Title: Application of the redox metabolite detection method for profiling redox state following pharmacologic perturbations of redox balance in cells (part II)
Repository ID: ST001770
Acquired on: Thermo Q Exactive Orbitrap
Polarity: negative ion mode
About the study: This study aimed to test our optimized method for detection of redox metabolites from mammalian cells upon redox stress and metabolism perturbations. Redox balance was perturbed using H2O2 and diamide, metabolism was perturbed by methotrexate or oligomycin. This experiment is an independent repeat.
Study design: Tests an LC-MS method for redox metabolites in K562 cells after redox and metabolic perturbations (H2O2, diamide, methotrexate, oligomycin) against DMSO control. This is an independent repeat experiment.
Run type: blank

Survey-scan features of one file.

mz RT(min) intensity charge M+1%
283.265 0.03 2.3e6 - -
404.106 0.03 1.2e5 - -
522.251 0.05 1.6e5 - -
247.170 0.08 4.8e4 - -
130.931 0.11 1.6e5 - -
214.833 0.11 1.0e5 - -
225.796 0.11 6.5e4 - -
212.835 0.11 6.2e4 - -
151.051 0.11 4.0e4 - -
125.900 0.13 1.4e5 - -
105.936 0.13 1.1e5 - -
179.035 0.16 4.2e4 - -
156.111 0.16 4.0e4 - -
73.030 0.18 8.1e5 - -
249.171 0.18 5.3e4 - -
111.009 0.18 4.8e4 - -
239.202 0.18 4.0e4 - -
325.185 0.23 1.2e7 1 19
311.169 0.23 9.0e6 1 18
339.201 0.23 6.4e6 - -
265.148 0.23 2.8e6 1 13
297.153 0.23 2.3e6 1 17
309.175 0.23 5.8e5 1 18
341.196 0.23 2.8e5 1 25
337.206 0.23 2.4e5 1 16
397.227 0.23 2.0e5 - -
353.216 0.23 1.6e5 1 31
321.211 0.23 1.5e5 1 21
381.232 0.23 1.4e5 - -
454.318 0.23 1.3e5 - -
341.281 0.23 1.3e5 - -
309.154 0.23 1.1e5 - -
307.195 0.23 1.0e5 - -
279.164 0.23 8.1e4 - -
226.181 0.23 7.9e4 - -
314.031 0.23 7.8e4 - -
431.149 0.23 6.5e4 - -
355.196 0.23 5.4e4 - -
477.290 0.23 5.3e4 - -
240.059 0.23 5.1e4 - -
142.051 0.23 5.0e4 - -
225.161 0.23 5.0e4 - -
165.092 0.23 5.0e4 - -
249.078 0.23 4.9e4 - -
323.524 0.23 4.8e4 - -
351.222 0.23 4.7e4 - -
215.165 0.23 4.6e4 - -
231.124 0.23 4.5e4 - -
253.093 0.23 4.4e4 - -
299.260 0.23 4.3e4 - -
243.197 0.23 4.2e4 - -
442.257 0.23 4.2e4 - -
295.175 0.23 4.1e4 - -
389.078 0.23 4.1e4 - -
536.267 0.23 4.0e4 - -
573.331 0.23 4.0e4 - -
270.252 0.23 4.0e4 - -
293.143 0.25 1.8e5 1 22
441.253 0.25 8.6e4 - -
257.968 0.25 1.4e5 - -
327.164 0.25 4.5e4 - -
387.186 0.25 4.1e4 - -
299.027 0.25 4.0e4 - -
100.986 0.28 1.0e6 - -
471.142 0.28 5.3e4 - -
234.064 0.28 5.3e4 - -
191.129 0.28 4.3e4 - -
81.046 0.30 4.8e5 - -
114.936 0.30 8.9e4 - -
315.254 0.30 4.5e4 - -
187.134 0.33 5.7e4 - -
417.212 0.33 5.7e4 - -
182.050 0.33 5.1e4 - -
247.072 0.33 4.9e4 - -
377.086 0.33 3.9e4 - -
404.105 0.35 1.3e5 1 19
313.239 0.35 5.6e4 - -
208.016 0.35 5.6e4 - -
417.133 0.35 4.6e4 - -
355.196 0.35 4.6e4 - -
116.072 0.35 4.2e4 - -
183.066 0.35 4.0e4 - -
100.986 0.38 1.0e6 - -
243.180 0.38 6.8e4 - -
105.960 0.38 6.4e4 - -
213.077 0.38 5.6e4 - -
173.046 0.38 5.6e4 - -
425.066 0.38 5.1e4 - -
283.138 0.38 4.5e4 - -
482.349 0.38 4.5e4 - -
364.095 0.38 4.3e4 - -
247.119 0.38 4.3e4 - -
153.056 0.38 4.2e4 - -
325.201 0.38 4.2e4 - -
241.181 0.38 4.1e4 - -
455.321 0.38 4.0e4 - -
398.231 0.40 5.7e4 - -
347.244 0.40 5.0e4 - -
410.162 0.40 4.6e4 - -
286.969 0.40 4.5e4 - -
211.171 0.40 4.3e4 - -
311.223 0.40 4.2e4 - -
125.900 0.43 1.8e5 - -
96.978 0.43 8.7e4 - -
225.796 0.43 8.2e4 - -
84.009 0.43 5.0e4 - -
181.015 0.43 5.0e4 - -
88.040 0.43 4.5e4 - -
324.173 0.43 4.5e4 - -
269.139 0.43 4.3e4 - -
309.102 0.43 4.0e4 - -
221.801 0.45 1.2e5 - -
121.030 0.45 1.9e6 - -
123.902 0.45 5.4e5 - -
212.835 0.45 5.7e4 - -
158.091 0.45 5.2e4 - -
139.040 0.45 4.6e4 - -
165.092 0.45 4.0e4 - -
73.030 0.48 7.9e5 - -
215.347 0.48 1.0e5 - -
314.168 0.48 7.7e4 - -
160.950 0.48 6.4e4 - -
185.028 0.48 5.6e4 - -
196.984 0.48 4.7e4 - -
240.059 0.48 4.1e4 - -
194.082 0.48 4.1e4 - -
165.056 0.48 4.1e4 - -
457.126 0.50 5.6e4 - -
211.098 0.50 5.5e4 - -
241.574 0.50 5.3e4 - -
213.077 0.50 4.7e4 - -
413.240 0.50 4.6e4 - -
249.078 0.53 4.7e4 - -
191.129 0.53 4.6e4 - -
423.223 0.53 4.2e4 - -
383.193 0.53 4.0e4 - -
182.931 0.55 6.2e4 - -
220.887 0.55 4.6e4 - -
179.072 0.55 4.1e4 - -
270.252 0.58 4.1e4 - -
121.030 0.60 1.8e6 - -
81.046 0.60 5.3e5 - -
223.077 0.60 4.9e4 - -
158.091 0.60 4.7e4 - -
129.056 0.63 3.9e5 - -
227.129 0.63 5.8e4 - -
196.984 0.63 5.0e4 - -
186.158 0.63 4.8e4 - -
186.114 0.63 4.8e4 - -
99.009 0.65 5.5e4 - -
123.045 0.65 4.0e4 - -
166.054 0.68 1.6e6 - -
100.986 0.68 1.1e6 - -
112.986 0.68 9.3e5 - -
207.103 0.68 6.6e4 - -
133.014 0.68 5.2e4 - -
279.164 0.68 4.2e4 - -
491.037 0.68 4.1e4 - -
537.113 0.68 4.0e4 - -
125.900 0.70 1.6e5 - -
248.582 0.70 1.2e5 - -
213.056 0.70 5.3e4 - -
325.203 0.70 4.4e4 - -
379.193 0.70 4.2e4 - -
180.926 0.70 4.2e4 - -
214.190 0.73 4.2e4 - -
91.022 0.75 8.7e5 - -
98.025 0.75 5.9e4 - -
181.014 0.75 4.8e4 - -
159.030 0.75 4.2e4 - -
114.020 0.78 5.6e4 - -
326.852 0.78 4.1e4 - -
210.979 0.80 4.4e4 - -
133.945 0.80 4.0e4 - -
166.054 0.85 1.7e6 - -
96.977 0.85 9.2e4 - -
99.009 0.85 5.1e4 - -
107.934 0.85 4.9e4 - -
211.171 0.85 4.4e4 - -
116.043 0.85 4.2e4 - -
112.986 0.88 7.9e5 - -
143.035 0.88 7.1e4 - -
123.045 0.88 4.4e4 - -
121.030 0.90 1.8e6 - -
81.046 0.90 5.5e5 - -
125.900 0.90 1.4e5 - -
181.087 0.90 6.7e4 - -
299.187 0.90 4.8e4 - -
185.028 0.90 4.4e4 - -
73.030 0.93 7.1e5 - -
222.915 0.93 5.1e4 - -
250.153 0.93 4.0e4 - -
224.907 0.95 6.2e4 - -
163.077 0.95 5.4e4 - -
114.020 0.95 4.6e4 - -
165.056 0.95 4.0e4 - -
122.968 0.98 5.5e5 - -
194.082 0.98 4.2e4 - -
180.030 1.04 5.0e4 - -
134.072 1.04 4.5e4 - -
